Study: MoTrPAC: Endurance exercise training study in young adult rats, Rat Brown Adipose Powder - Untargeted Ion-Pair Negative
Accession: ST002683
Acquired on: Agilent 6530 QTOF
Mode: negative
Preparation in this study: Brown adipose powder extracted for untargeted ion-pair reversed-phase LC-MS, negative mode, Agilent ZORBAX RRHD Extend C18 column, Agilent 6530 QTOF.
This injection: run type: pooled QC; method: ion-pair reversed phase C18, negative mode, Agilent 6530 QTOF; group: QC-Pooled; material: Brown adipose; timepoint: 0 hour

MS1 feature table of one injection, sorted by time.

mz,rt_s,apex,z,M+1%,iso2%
648.028,821,2.6e3,-,-,-
794.052,821,2.5e3,-,-,-
854.061,821,2.1e3,-,-,-
362.158,822,7.3e3,-,-,-
868.065,822,4.9e3,-,-,-
667.021,822,4.1e3,-,-,-
694.042,822,4.0e3,-,-,-
742.045,822,3.2e3,-,-,-
782.051,822,3.1e3,-,-,-
507.006,822,2.9e3,-,-,-
790.055,822,2.8e3,-,-,-
732.042,822,2.6e3,-,-,-
612.023,822,2.5e3,-,-,-
822.060,822,2.4e3,-,-,-
594.024,822,2.4e3,-,-,-
578.026,822,2.4e3,-,-,-
1166.696,823,6.3e3,-,-,-
730.042,823,2.8e3,-,-,-
686.037,823,2.8e3,-,-,-
810.056,823,2.6e3,-,-,-
654.030,823,2.5e3,-,-,-
827.049,823,2.5e3,-,-,-
517.007,823,2.3e3,-,-,-
830.058,823,2.2e3,-,-,-
853.067,824,2.4e3,-,-,-
852.060,824,2.4e3,-,-,-
873.064,824,2.3e3,-,-,-
842.057,824,2.3e3,-,-,-
500.253,824,2.2e3,-,-,-
606.012,824,2.1e3,-,-,-
828.064,824,2.0e3,-,-,-
537.343,825,7.3e3,1,41,-
541.007,825,3.3e3,-,-,-
746.039,825,3.2e3,-,-,-
778.048,825,2.9e3,-,-,-
551.006,825,2.8e3,-,-,-
698.034,825,2.6e3,-,-,-
804.055,825,2.6e3,-,-,-
808.053,825,2.5e3,-,-,-
836.057,825,2.3e3,-,-,-
854.052,825,2.2e3,-,-,-
726.046,826,3.0e3,-,-,-
818.061,826,2.6e3,-,-,-
840.057,826,2.6e3,-,-,-
760.042,826,2.4e3,-,-,-
445.303,826,2.4e3,-,-,-
866.068,826,2.2e3,-,-,-
1019.703,827,1.0e4,1,71,-
838.543,827,8.6e3,1,47,-
525.344,827,4.7e3,-,-,-
782.480,827,4.4e3,-,-,-
515.315,827,4.3e3,-,-,-
621.362,827,4.0e3,-,-,-
796.497,827,3.9e3,1,42,-
141.017,827,3.9e3,-,-,-
796.047,827,2.6e3,-,-,-
575.011,827,2.6e3,-,-,-
712.411,827,2.6e3,-,-,-
630.026,827,2.2e3,-,-,-
776.049,828,3.1e3,-,-,-
748.042,828,2.6e3,-,-,-
816.053,828,2.3e3,-,-,-
532.250,828,2.1e3,-,-,-
539.005,828,2.1e3,-,-,-
718.048,828,2.1e3,-,-,-
323.187,829,4.5e3,-,-,-
820.056,829,3.0e3,-,-,-
533.004,829,2.3e3,-,-,-
581.010,830,2.9e3,-,-,-
549.010,830,2.8e3,-,-,-
708.040,830,2.5e3,-,-,-
798.056,830,2.3e3,-,-,-
830.063,830,2.3e3,-,-,-
766.047,830,2.2e3,-,-,-
869.073,830,2.0e3,-,-,-
498.290,831,8.6e3,1,38,-
496.305,831,5.3e3,1,35,-
641.018,831,3.1e3,-,-,-
597.010,831,2.7e3,-,-,-
673.018,832,3.5e3,-,-,-
603.007,832,2.8e3,-,-,-
740.040,832,2.4e3,-,-,-
988.268,832,2.3e3,-,-,-
287.121,833,1.1e4,-,-,-
790.051,833,2.1e3,-,-,-
649.015,834,3.0e3,-,-,-
407.278,834,2.4e3,-,-,-
848.062,834,2.2e3,-,-,-
475.285,835,4.6e3,-,-,-
733.033,835,2.8e3,-,-,-
1123.002,836,3.2e3,-,-,-
499.286,837,7.3e3,-,-,-
473.220,837,4.2e3,-,-,-
615.012,837,2.4e3,-,-,-
1129.062,837,2.1e3,-,-,-
953.044,838,3.8e3,-,-,-
467.286,838,2.5e3,-,-,-
401.883,840,1.1e4,-,-,-
996.702,840,9.4e3,-,-,-
662.995,840,2.2e3,-,-,-
636.989,840,2.0e3,-,-,-
996.740,841,9.8e3,-,-,-
1191.063,841,2.6e3,-,-,-
391.289,841,2.4e3,-,-,-
1143.057,841,2.4e3,-,-,-
1177.062,841,2.3e3,-,-,-
1085.056,841,2.3e3,-,-,-
1151.055,841,2.2e3,-,-,-
1169.060,841,2.1e3,-,-,-
1166.654,842,6.7e3,-,-,-
1147.017,842,3.4e3,-,-,-
330.162,842,2.6e3,-,-,-
1091.008,842,2.5e3,-,-,-
231.935,843,5.3e3,-,-,-
1177.020,843,2.7e3,-,-,-
950.996,843,2.0e3,-,-,-
581.247,845,2.5e3,-,-,-
1013.009,845,2.4e3,-,-,-
1005.002,845,2.4e3,-,-,-
987.004,845,2.2e3,1,87,-
374.188,846,4.9e3,-,-,-
132.918,846,4.7e3,-,-,-
1037.995,846,3.9e3,-,-,-
980.993,846,3.3e3,-,-,-
1079.010,846,3.1e3,-,-,-
1137.015,846,3.1e3,-,-,-
1185.015,846,3.0e3,1,64,-
1043.006,846,2.7e3,-,-,-
1073.010,846,2.4e3,-,-,-
1029.001,846,2.4e3,-,-,-
1027.009,846,2.4e3,-,-,-
402.282,846,2.1e3,-,-,-
512.267,847,4.9e3,-,-,-
389.295,847,4.2e3,-,-,-
1159.021,847,3.3e3,-,-,-
1163.016,847,2.9e3,1,64,-
1119.012,847,2.9e3,-,-,-
1103.015,847,2.8e3,-,-,-
1121.018,847,2.8e3,-,-,-
472.247,847,2.7e3,-,-,-
1041.004,847,2.6e3,-,-,-
1095.011,847,2.5e3,-,-,-
1077.006,847,2.5e3,-,-,-
1018.019,847,2.4e3,1,91,-
1055.008,847,2.3e3,-,-,-
1057.010,847,2.2e3,-,-,-
1100.033,847,2.2e3,-,-,-
1094.028,847,2.1e3,-,-,-
1194.028,847,2.0e3,-,-,-
534.246,848,3.6e3,-,-,-
1195.021,848,3.5e3,1,69,92
1183.019,848,3.3e3,-,-,-
1149.014,848,3.2e3,1,56,107
1113.018,848,2.8e3,-,-,-
1097.010,848,2.7e3,-,-,-
1107.014,848,2.7e3,-,-,-
1053.015,848,2.6e3,-,-,-
996.998,848,2.5e3,-,-,-
1081.014,848,2.4e3,-,-,-
1051.005,848,2.3e3,-,-,-
1102.025,848,2.3e3,-,-,-
1017.015,848,2.2e3,-,-,-
1010.026,848,2.1e3,-,-,-
1148.036,848,2.1e3,-,-,-
954.019,848,2.0e3,-,-,-
1122.985,849,4.2e3,-,-,-
1181.011,849,3.2e3,-,-,-
1155.015,849,2.9e3,1,78,-
1189.019,849,2.8e3,-,-,-
1143.019,849,2.8e3,1,80,-
115.916,849,2.8e3,-,-,-
1124.020,849,2.4e3,-,-,-
1025.011,849,2.4e3,-,-,-
161.907,849,2.3e3,-,-,-
1090.025,849,2.2e3,-,-,-
999.001,849,2.1e3,-,-,-
938.999,849,2.1e3,-,-,-
1003.009,849,2.1e3,-,-,-
979.982,850,8.1e3,-,-,-
1108.998,850,3.3e3,-,-,-
1127.012,850,3.0e3,-,-,-
1112.023,850,2.4e3,-,-,-
967.000,850,2.1e3,-,-,-
1190.998,851,3.7e3,-,-,-
1125.003,851,3.4e3,-,-,-
1128.999,851,3.2e3,-,-,-
1144.998,851,3.2e3,-,-,-
1115.010,851,3.0e3,-,-,-
468.264,851,3.0e3,-,-,-
1102.997,851,3.0e3,-,-,-
1074.995,851,2.9e3,-,-,-
1018.992,851,2.8e3,-,-,-
1008.990,851,2.3e3,-,-,-
350.182,852,6.4e3,-,-,-
1177.000,852,3.7e3,-,-,-
1160.996,852,3.3e3,-,-,-
1096.995,852,2.8e3,-,-,-
1094.994,852,2.7e3,-,-,-
1044.991,852,2.7e3,-,-,-
952.995,853,5.1e3,-,-,-
1193.000,853,3.4e3,-,-,-
1046.995,853,3.2e3,-,-,-
694.924,853,3.1e3,-,-,-
1016.251,853,2.8e3,1,57,-
1030.994,853,2.7e3,1,104,93
1022.990,853,2.6e3,-,-,-
984.979,853,2.6e3,-,-,-
1190.014,853,2.5e3,-,-,-
992.991,853,2.2e3,-,-,-
970.986,853,2.1e3,-,-,-
1081.668,854,9.1e3,-,-,-
564.267,854,8.8e3,-,-,-
283.123,854,5.1e3,-,-,-
1086.995,854,3.1e3,-,-,-
1111.006,854,2.8e3,-,-,-
553.274,854,2.7e3,-,-,-
467.265,854,2.7e3,-,-,-
1062.991,854,2.6e3,-,-,-
1020.991,854,2.6e3,-,-,-
1036.988,854,2.5e3,-,-,-
1006.989,854,2.4e3,-,-,-
1006.004,854,2.4e3,-,-,-
978.990,854,2.1e3,-,-,-
996.693,855,9.8e3,1,14,-
1142.999,855,3.3e3,-,-,-
1162.999,855,3.3e3,-,-,-
1157.002,855,3.3e3,1,97,97
1182.996,855,3.3e3,-,-,-
1114.988,855,3.2e3,-,-,-
1130.999,855,3.1e3,-,-,-
1118.010,855,3.1e3,-,-,-
1104.999,855,3.0e3,1,101,106
1072.006,855,3.0e3,-,-,-
1092.994,855,3.0e3,-,-,-
1169.002,855,2.9e3,-,-,-
1050.996,855,2.9e3,1,92,104
997.998,855,2.8e3,-,-,-
415.334,855,2.7e3,-,-,-
280.146,855,2.5e3,-,-,-
402.282,855,2.5e3,-,-,-
1028.991,855,2.5e3,-,-,-
1014.988,855,2.4e3,-,-,-
1168.022,855,2.4e3,-,-,-
976.981,855,2.1e3,-,-,-
231.934,856,5.4e3,-,-,-
1166.997,856,3.7e3,-,-,-
1187.000,856,3.5e3,1,91,88
1124.993,856,3.3e3,1,91,98
1054.993,856,3.3e3,-,-,-
1138.997,856,3.2e3,-,-,-
1064.990,856,3.0e3,-,-,-
1088.996,856,3.0e3,1,108,103
1072.994,856,2.9e3,-,-,-
1080.990,856,2.9e3,-,-,-
1066.987,856,2.9e3,-,-,-
1040.991,856,2.8e3,-,-,-
1026.993,856,2.6e3,-,-,-
965.997,856,2.5e3,-,-,-
995.985,856,2.5e3,-,-,-
918.984,856,2.2e3,-,-,-
986.992,856,2.1e3,-,-,-
957.998,856,2.1e3,-,-,-
932.986,856,2.1e3,-,-,-
826.748,857,1.1e4,-,-,-
494.257,857,6.5e3,-,-,-
316.907,857,5.7e3,-,-,-
295.214,857,4.7e3,-,-,-
1100.999,857,3.8e3,-,-,-
980.984,857,3.5e3,-,-,-
1082.997,857,3.4e3,1,95,-
1171.002,857,3.3e3,-,-,-
1196.012,857,3.1e3,-,-,-
1028.000,857,3.0e3,-,-,-
1048.994,857,2.9e3,-,-,-
1118.999,857,2.9e3,-,-,-
1034.992,857,2.9e3,-,-,-
1076.992,857,2.6e3,-,-,-
1002.990,857,2.5e3,1,100,-
516.230,857,2.5e3,-,-,-
1024.991,857,2.5e3,-,-,-
939.997,857,2.4e3,-,-,-
938.983,857,2.3e3,-,-,-
954.990,857,2.1e3,-,-,-
771.148,857,2.0e3,-,-,-
434.267,858,5.8e3,-,-,-
1104.005,858,3.1e3,-,-,-
1150.999,858,3.1e3,-,-,-
992.252,858,3.0e3,1,72,-
1080.004,858,2.9e3,-,-,-
1030.009,858,2.8e3,-,-,-
1011.998,858,2.7e3,1,97,-
1058.999,858,2.6e3,-,-,-
1012.982,858,2.5e3,-,-,-
929.990,858,2.2e3,1,70,94
332.175,859,3.9e3,-,-,-
1106.005,859,3.8e3,-,-,-
868.023,859,3.7e3,-,-,-
1074.005,859,3.7e3,-,-,-
1060.995,859,3.0e3,-,-,-
1044.008,859,2.8e3,-,-,-
1010.990,859,2.4e3,-,-,-
986.978,859,2.1e3,-,-,-
266.201,860,4.3e3,-,-,-
1148.009,860,3.6e3,-,-,-
1130.007,860,3.4e3,-,-,-
1164.010,860,3.4e3,-,-,-
1160.013,860,3.3e3,-,-,-
1172.999,860,3.3e3,-,-,-
1197.001,860,3.2e3,-,-,-
1184.998,860,3.1e3,1,102,-
329.194,860,3.0e3,-,-,-
1099.001,860,3.0e3,1,101,-
1056.004,860,2.9e3,-,-,-
1066.996,860,2.9e3,1,104,-
910.965,860,2.6e3,-,-,-
1042.990,860,2.4e3,-,-,-
969.997,860,2.3e3,-,-,-
943.997,860,2.3e3,-,-,-
527.294,860,2.1e3,-,-,-
484.255,861,4.7e3,-,-,-
1102.005,861,3.5e3,-,-,-
1180.998,861,3.5e3,1,86,-
1114.002,861,3.3e3,-,-,-
1142.008,861,3.3e3,-,-,-
1120.999,861,3.1e3,1,96,-
1152.999,861,3.1e3,1,103,102
1070.014,861,3.0e3,-,-,-
1052.002,861,3.0e3,-,-,-
1050.004,861,3.0e3,-,-,-
1170.013,861,2.9e3,-,-,-
1016.989,861,2.6e3,-,-,-
951.993,861,2.5e3,-,-,-
959.999,861,2.4e3,-,-,-
998.989,861,2.2e3,-,-,-
972.990,861,2.1e3,-,-,-
376.201,862,5.0e3,-,-,-
1037.987,862,5.0e3,-,-,-
744.924,862,4.0e3,-,-,-
1138.007,862,3.8e3,-,-,-
972.231,862,3.6e3,1,52,-
1088.008,862,3.1e3,-,-,-
1128.006,862,3.0e3,-,-,-
1112.005,862,2.9e3,1,87,89
1136.011,862,2.9e3,-,-,-
1152.015,862,2.8e3,-,-,-
560.260,862,2.8e3,1,46,-
1058.989,862,2.8e3,1,102,-
1013.996,862,2.8e3,-,-,-
1019.998,862,2.7e3,-,-,-
1018.004,862,2.6e3,-,-,-
954.001,862,2.6e3,-,-,-
1007.998,862,2.5e3,-,-,-
1000.987,862,2.4e3,-,-,-
963.995,862,2.2e3,-,-,-
955.997,862,2.1e3,-,-,-
572.287,863,5.5e3,1,47,-
1034.002,863,3.6e3,-,-,-
1194.013,863,3.3e3,-,-,-
1140.007,863,3.3e3,-,-,-
1150.010,863,3.2e3,-,-,-
1108.009,863,3.1e3,-,-,-
544.256,863,3.1e3,1,49,-
1144.010,863,3.0e3,-,-,-
1096.006,863,2.8e3,-,-,-
1046.000,863,2.8e3,-,-,-
1023.996,863,2.8e3,-,-,-
972.002,863,2.8e3,-,-,-
1076.005,863,2.7e3,-,-,-
999.999,863,2.3e3,-,-,-
966.995,863,2.3e3,-,-,-
390.296,863,2.2e3,-,-,-
556.257,863,2.1e3,-,-,-
950.995,863,2.1e3,-,-,-
979.979,864,9.0e3,-,-,-
435.085,864,6.9e3,-,-,-
520.058,864,6.2e3,-,-,-
605.032,864,5.2e3,-,-,-
690.008,864,4.2e3,-,-,-
538.276,864,4.0e3,1,36,-
774.978,864,4.0e3,-,-,-
307.146,864,4.0e3,-,-,-
1124.004,864,3.3e3,-,-,-
1166.007,864,3.3e3,-,-,-
1184.010,864,3.1e3,-,-,-
1110.006,864,3.1e3,-,-,-
991.998,864,2.7e3,-,-,-
947.995,864,2.5e3,-,-,-
933.993,864,2.3e3,1,70,-
927.993,864,2.3e3,-,-,-
1010.132,864,2.1e3,-,-,-
440.142,865,3.9e3,-,-,-
567.295,865,3.4e3,1,50,-
1015.999,865,3.3e3,-,-,-
1086.009,865,3.3e3,-,-,-
1168.008,865,3.3e3,-,-,-
1094.010,865,3.3e3,-,-,-
1134.007,865,3.1e3,-,-,-
1176.011,865,3.1e3,-,-,-
1092.006,865,3.1e3,-,-,-
1041.999,865,3.0e3,-,-,-
